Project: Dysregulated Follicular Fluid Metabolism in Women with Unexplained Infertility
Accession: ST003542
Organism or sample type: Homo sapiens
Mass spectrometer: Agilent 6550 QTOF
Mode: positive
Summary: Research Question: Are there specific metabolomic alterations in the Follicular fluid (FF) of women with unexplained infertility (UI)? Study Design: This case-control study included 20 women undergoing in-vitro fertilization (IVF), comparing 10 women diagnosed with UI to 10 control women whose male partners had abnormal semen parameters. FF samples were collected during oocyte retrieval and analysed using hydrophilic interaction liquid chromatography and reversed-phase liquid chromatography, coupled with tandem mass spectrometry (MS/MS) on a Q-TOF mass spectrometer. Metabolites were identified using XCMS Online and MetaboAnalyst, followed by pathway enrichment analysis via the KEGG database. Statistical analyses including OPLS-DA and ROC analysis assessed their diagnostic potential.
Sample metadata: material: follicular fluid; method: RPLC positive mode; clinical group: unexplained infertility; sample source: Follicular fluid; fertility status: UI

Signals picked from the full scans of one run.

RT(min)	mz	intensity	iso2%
6.20	202.0952	4.4e3	-
6.20	205.0965	4.1e3	-
6.20	441.1950	3.8e3	-
6.25	112.1102	2.4e4	-
6.25	635.3584	2.3e4	35
6.25	424.2263	2.0e4	-
6.25	283.1148	1.8e4	-
6.25	461.2082	6.4e3	-
6.25	341.1312	6.2e3	-
6.25	469.3202	4.3e3	-
6.25	121.0260	3.7e3	-
6.25	336.0201	3.7e3	-
6.25	365.2117	3.7e3	-
6.25	302.1899	3.7e3	-
6.25	259.0927	3.2e3	-
6.31	425.1530	2.5e4	-
6.31	430.2940	2.3e4	-
6.31	446.2883	2.0e4	-
6.31	285.1654	1.1e4	-
6.31	165.1242	9.8e3	-
6.31	225.1449	7.3e3	-
6.31	451.2440	6.2e3	-
6.31	197.1495	6.1e3	-
6.31	401.1530	4.7e3	-
6.31	363.2532	4.5e3	-
6.35	339.1727	1.7e4	-
6.35	362.2478	1.3e4	-
6.35	295.2000	1.2e4	-
6.35	257.1736	1.2e4	-
6.35	193.1194	1.1e4	-
6.35	255.1540	1.0e4	-
6.35	273.1795	1.0e4	-
6.35	271.0750	8.9e3	-
6.35	256.8469	5.7e3	-
6.35	137.1297	5.3e3	-
6.35	340.1815	4.4e3	-
6.40	271.2012	1.5e4	-
6.40	209.1497	1.5e4	-
6.40	560.3198	1.1e4	-
6.40	443.2820	7.8e3	-
6.40	253.1900	7.6e3	-
6.40	473.2138	6.4e3	-
6.40	486.0895	5.1e3	-
6.40	354.1290	4.6e3	-
6.40	187.0710	4.5e3	-
6.40	522.2824	4.4e3	-
6.40	469.1821	4.3e3	-
6.40	291.1895	3.7e3	-
6.40	356.2396	3.6e3	-
6.45	459.2736	2.2e4	-
6.45	328.2430	2.1e4	-
6.45	293.1489	1.6e4	-
6.45	340.2449	1.4e4	-
6.45	325.2237	1.2e4	-
6.45	465.2597	9.3e3	-
6.45	182.1870	7.9e3	-
6.45	699.3966	7.2e3	-
6.45	186.2184	6.1e3	-
6.45	458.2879	6.0e3	-
6.45	768.5264	5.5e3	-
6.45	413.1456	5.4e3	-
6.45	360.2687	5.0e3	-
6.45	371.2707	4.7e3	-
6.45	574.2780	4.6e3	-
6.45	217.1563	3.6e3	-
6.45	226.2130	3.5e3	-
6.45	211.1427	3.5e3	-
6.49	325.1397	1.3e4	-
6.49	448.2452	1.1e4	-
6.49	578.3303	8.9e3	-
6.49	267.1528	7.2e3	-
6.49	207.1338	7.0e3	-
6.49	391.1696	5.9e3	-
6.49	458.3241	4.7e3	-
6.49	464.2643	3.5e3	-
6.49	347.1419	3.2e3	-
6.54	474.3194	2.4e4	-
6.54	121.0988	1.9e4	-
6.54	149.1297	1.9e4	-
6.54	428.2797	1.4e4	-
6.54	219.1337	1.3e4	-
6.54	350.1682	1.2e4	-
6.54	233.1145	1.1e4	-
6.54	436.2285	1.1e4	-
6.54	567.3556	8.3e3	-
6.54	479.2772	7.5e3	-
6.54	408.2003	7.2e3	-
6.54	386.2741	6.9e3	-
6.54	333.0909	5.1e3	-
6.54	214.0842	4.2e3	-
6.54	484.2477	4.0e3	-
6.54	490.1995	3.7e3	-
6.54	203.1369	3.5e3	-
6.54	318.0635	3.1e3	-
6.59	187.1083	1.6e4	-
6.59	490.3098	1.3e4	-
6.59	427.1683	1.3e4	-
6.59	463.2725	1.2e4	-
6.59	504.2880	9.3e3	-
6.59	272.1258	8.3e3	-
6.59	326.0802	7.2e3	-
6.59	313.1588	4.3e3	-
6.59	485.2584	4.0e3	-
6.63	235.1653	2.3e4	-
6.63	251.1246	2.3e4	-
6.63	277.1753	2.0e4	-
6.63	474.2790	1.6e4	-
6.63	269.1711	1.5e4	-
6.63	223.1296	1.3e4	-
6.63	135.1143	1.2e4	-
6.63	488.3347	1.1e4	-
6.63	331.1264	9.6e3	-
6.63	643.4073	8.0e3	-
6.63	644.4400	6.6e3	-
6.63	836.2903	5.9e3	-
6.63	192.1061	4.4e3	-
6.67	184.1664	2.3e4	-
6.67	504.3291	2.0e4	-
6.67	604.3458	1.4e4	-
6.67	283.1496	1.3e4	-
6.67	374.2485	1.1e4	-
6.67	494.2505	1.1e4	-
6.67	282.1380	8.7e3	-
6.67	451.2447	7.0e3	-
6.67	330.2581	5.7e3	-
6.67	823.3672	4.4e3	-
6.67	750.3094	4.1e3	-
6.67	421.1814	4.0e3	-
6.71	503.2995	1.3e4	-
6.71	290.2644	1.3e4	-
6.71	438.3142	1.0e4	-
6.71	102.0448	1.0e4	-
6.71	347.1216	7.6e3	-
6.71	172.0617	6.0e3	-
6.71	502.3501	4.7e3	-
6.71	399.3195	4.6e3	-
6.71	147.0623	3.8e3	-
6.75	295.1149	2.4e4	-
6.75	397.1959	2.4e4	-
6.75	846.4317	2.3e4	15
6.75	518.3452	1.8e4	-
6.75	288.1518	1.7e4	-
6.75	133.0624	1.3e4	-
6.75	104.0599	1.0e4	-
6.75	200.1975	9.1e3	-
6.75	219.1105	8.8e3	-
6.75	293.1124	7.0e3	-
6.75	339.2434	5.7e3	-
6.75	126.0445	5.6e3	-
6.75	396.0764	5.5e3	-
6.75	467.2252	4.5e3	-
6.75	307.1275	4.2e3	-
6.80	851.3867	2.1e4	-
6.80	588.4015	2.0e4	-
6.80	131.0471	9.3e3	-
6.80	127.0358	6.4e3	-
6.80	405.1871	5.5e3	-
6.80	499.1583	4.9e3	-
6.83	201.1237	2.0e4	-
6.83	249.1804	1.1e4	-
6.83	532.3606	1.1e4	-
6.83	486.2610	1.0e4	-
6.83	127.0512	7.3e3	-
6.83	441.7820	7.2e3	-
6.83	414.2180	7.2e3	-
6.83	232.1370	6.2e3	-
6.83	820.2574	6.0e3	-
6.83	478.2843	5.8e3	-
6.83	882.4485	5.5e3	-
6.83	404.1670	5.3e3	-
6.83	338.2247	5.3e3	-
6.83	373.1595	5.2e3	-
6.83	379.1667	4.6e3	-
6.89	201.0488	2.3e4	-
6.89	713.4125	2.1e4	-
6.89	272.2539	1.6e4	-
6.89	548.3553	1.6e4	-
6.89	172.0829	1.4e4	-
6.89	254.2437	1.2e4	-
6.89	249.1100	1.1e4	-
6.89	389.1226	8.9e3	-
6.89	245.1161	7.7e3	-
6.89	168.0851	4.7e3	-
6.89	221.1500	4.7e3	-
6.89	489.1305	4.5e3	-
6.89	379.0940	4.1e3	-
6.92	343.2040	2.2e4	-
6.92	133.0987	1.8e4	-
6.92	311.1920	1.6e4	-
6.92	249.1440	1.4e4	-
6.92	453.2108	1.3e4	-
6.92	145.0621	1.2e4	-
6.92	221.1137	1.2e4	-
6.92	281.1671	1.1e4	-
6.92	147.0777	1.0e4	-
6.92	309.0857	9.5e3	-
6.92	380.2371	8.6e3	-
6.92	385.1583	8.2e3	-
6.92	330.2045	7.1e3	-
6.92	450.2452	6.5e3	-
6.92	233.1276	5.3e3	-
6.92	132.0866	5.3e3	-
6.92	716.4098	4.6e3	-
6.96	255.1341	2.5e4	-
6.96	569.3064	2.3e4	-
6.96	189.0877	2.0e4	-
6.96	500.3720	1.6e4	-
6.96	490.2630	1.6e4	-
6.96	562.3711	1.4e4	-
6.96	571.3142	1.4e4	-
6.96	144.0544	9.6e3	-
6.96	495.2145	9.5e3	-
6.96	505.3267	9.3e3	-
6.96	158.0693	8.5e3	-
6.96	495.2683	8.4e3	-
6.96	295.1978	6.7e3	-
6.96	458.1736	6.6e3	-
6.96	480.2524	5.4e3	-
6.96	483.3453	4.9e3	-
7.00	414.2947	1.9e4	-
7.00	438.2388	1.9e4	-
7.00	209.0931	1.8e4	-
7.00	302.2097	1.1e4	-
7.00	516.3283	1.1e4	-
7.00	343.2886	7.2e3	-
7.00	175.0724	5.8e3	-
7.00	285.1825	5.1e3	-
7.00	240.2283	5.0e3	-
7.05	299.2316	2.2e4	-
7.05	475.2455	2.0e4	-
7.05	407.2018	1.7e4	-
7.05	256.2594	1.5e4	-
7.05	356.2147	1.5e4	-
7.05	213.0882	1.5e4	-
7.05	311.2180	1.2e4	-
7.05	576.3860	9.5e3	-
7.05	399.1786	8.8e3	-
7.05	476.2625	7.7e3	-
7.05	214.2490	6.0e3	-
7.05	465.2179	5.6e3	-
7.05	431.1964	5.5e3	-
7.10	375.1754	2.5e4	-
7.10	592.3790	1.1e4	-
7.10	458.2232	8.8e3	-
7.10	283.1289	7.9e3	-
7.10	281.2208	7.8e3	-
7.10	458.2654	7.1e3	-
7.10	525.2232	5.8e3	-
7.10	139.1194	5.3e3	-
7.10	195.0775	4.7e3	-
7.10	330.1364	4.7e3	-
7.14	258.2750	2.0e4	-
7.14	356.2740	1.4e4	-
7.14	239.1751	1.2e4	-
7.14	253.1903	8.3e3	-
7.14	535.0271	5.8e3	-
7.14	313.1141	5.5e3	-
7.14	226.2489	5.3e3	-
7.14	526.2875	5.0e3	-
7.14	468.2863	4.4e3	-
7.18	629.4472	2.1e4	-
7.18	273.2168	1.7e4	-
7.18	414.2314	1.7e4	-
7.18	355.2043	1.6e4	-
7.18	613.3264	1.5e4	-
7.18	209.1285	1.5e4	-
7.18	548.3008	1.2e4	-
7.18	386.2831	1.1e4	-
7.18	606.3964	1.1e4	-
7.18	215.1757	8.7e3	-
7.18	247.1075	8.2e3	-
7.18	201.1598	7.8e3	-
7.18	304.2801	7.2e3	-
7.18	392.2394	7.0e3	-
7.18	392.2722	6.9e3	-
7.18	454.3079	6.2e3	-
7.18	225.1584	4.6e3	-
7.23	205.1549	1.6e4	-
7.23	199.1440	1.1e4	-
7.23	733.1417	9.9e3	-
7.23	421.2172	9.3e3	-
7.23	388.2990	8.4e3	-
7.23	412.2989	7.2e3	-
7.23	269.2044	7.1e3	-
7.23	579.2724	6.1e3	-
7.28	279.2069	2.5e4	-
7.28	402.2030	2.2e4	-
7.28	233.1495	1.7e4	-
7.28	121.0263	1.7e4	-
7.28	473.3158	1.5e4	-
7.28	558.1787	1.4e4	-
7.28	293.1682	1.4e4	-
7.28	173.1295	1.3e4	-
7.28	403.2065	1.2e4	-
7.28	515.2189	1.2e4	-
7.28	325.2065	1.2e4	-
7.28	187.1448	9.7e3	-
7.28	265.1751	9.6e3	-
7.28	636.4055	8.9e3	-
7.28	379.1473	6.7e3	-
7.28	247.1308	6.5e3	-
7.28	471.2271	6.4e3	-
7.32	255.2067	2.1e4	-
7.32	256.2053	1.8e4	-
7.32	440.2719	1.4e4	-
7.32	114.0704	8.5e3	-
7.32	169.0626	7.8e3	-
7.36	191.1399	1.6e4	-
7.36	562.3146	1.5e4	-
7.36	396.2312	1.0e4	-
7.36	631.2540	8.7e3	-
7.41	401.1917	2.3e4	-
7.41	667.2297	1.4e4	-
7.41	358.2890	1.4e4	-
7.41	585.3309	6.9e3	-
7.46	487.2474	1.7e4	-
7.46	607.2569	1.2e4	-
7.46	501.3028	8.9e3	-
7.51	466.2738	2.1e4	-
7.51	313.2259	1.7e4	-
7.51	217.1557	1.3e4	-
7.51	449.3167	1.1e4	-
7.51	280.2587	1.0e4	-
7.51	488.2570	1.0e4	-
7.51	291.2485	7.7e3	-
7.51	464.2579	7.5e3	-
7.51	321.1634	7.3e3	-
7.51	352.2106	7.0e3	-
7.55	337.1970	2.3e4	-
7.55	369.1701	2.3e4	-
7.55	333.1624	1.8e4	-
7.55	536.2798	1.4e4	-
7.55	394.2889	1.4e4	-
7.55	527.2197	1.1e4	-
7.55	381.1903	9.5e3	-
7.55	478.3814	8.8e3	-
7.60	203.1394	2.4e4	-
7.60	399.2437	2.1e4	-
7.60	319.1503	1.8e4	-
7.60	471.2995	1.7e4	-
7.60	223.1081	1.2e4	-
7.60	399.1872	1.1e4	-
7.60	432.3073	1.0e4	-
7.60	472.2971	9.9e3	-
7.60	425.2651	9.4e3	-
7.60	568.2997	9.2e3	-
7.60	175.1447	8.3e3	-
7.60	585.2939	7.6e3	-
7.60	293.2057	6.7e3	-
7.60	265.1178	6.6e3	-
7.65	227.1380	2.5e4	-
7.65	189.1240	1.8e4	-
7.65	148.1101	1.6e4	-
7.65	217.1179	1.5e4	-
7.65	567.2835	1.2e4	-
7.65	223.1443	1.1e4	-
7.65	327.2257	9.7e3	-
7.65	243.1009	8.9e3	-
7.65	257.1859	7.7e3	-
7.65	392.2094	6.9e3	-
7.65	275.1285	6.2e3	-
7.69	369.2210	2.4e4	-
7.69	233.1890	2.1e4	-
7.69	411.2379	2.1e4	-
7.69	263.1585	1.7e4	-
7.69	345.1644	1.2e4	-
7.69	349.1622	1.1e4	-
7.69	453.2422	1.1e4	-
7.69	213.1592	9.0e3	-
7.69	629.3167	8.2e3	-
7.69	371.2348	8.0e3	-
7.69	478.2731	7.7e3	-
7.74	357.2565	1.6e4	-
7.74	215.1391	1.2e4	-
7.74	345.2354	8.3e3	-
7.74	161.1296	7.9e3	-
7.74	245.1213	7.7e3	-
7.74	352.3009	7.0e3	-
7.78	446.3178	2.5e4	-
7.78	335.2740	1.8e4	-
7.78	503.2752	1.7e4	-
7.78	550.3242	1.1e4	-
7.78	380.3311	9.1e3	-
7.78	584.3299	9.0e3	-
7.78	291.1882	8.7e3	-
7.78	165.1245	7.8e3	-
7.78	568.3343	7.6e3	-
7.82	447.3064	2.1e4	-
7.82	243.1333	2.1e4	-
7.82	582.3165	1.2e4	-
7.82	239.1029	8.7e3	-
7.87	271.1289	2.2e4	-
7.87	377.1896	2.2e4	-
7.87	303.1543	2.1e4	-
7.87	371.1823	1.9e4	-
7.87	221.0929	1.7e4	-
7.87	173.0929	1.6e4	-
7.87	289.1402	1.6e4	-
7.87	313.2114	1.4e4	-
7.87	575.2972	1.2e4	-
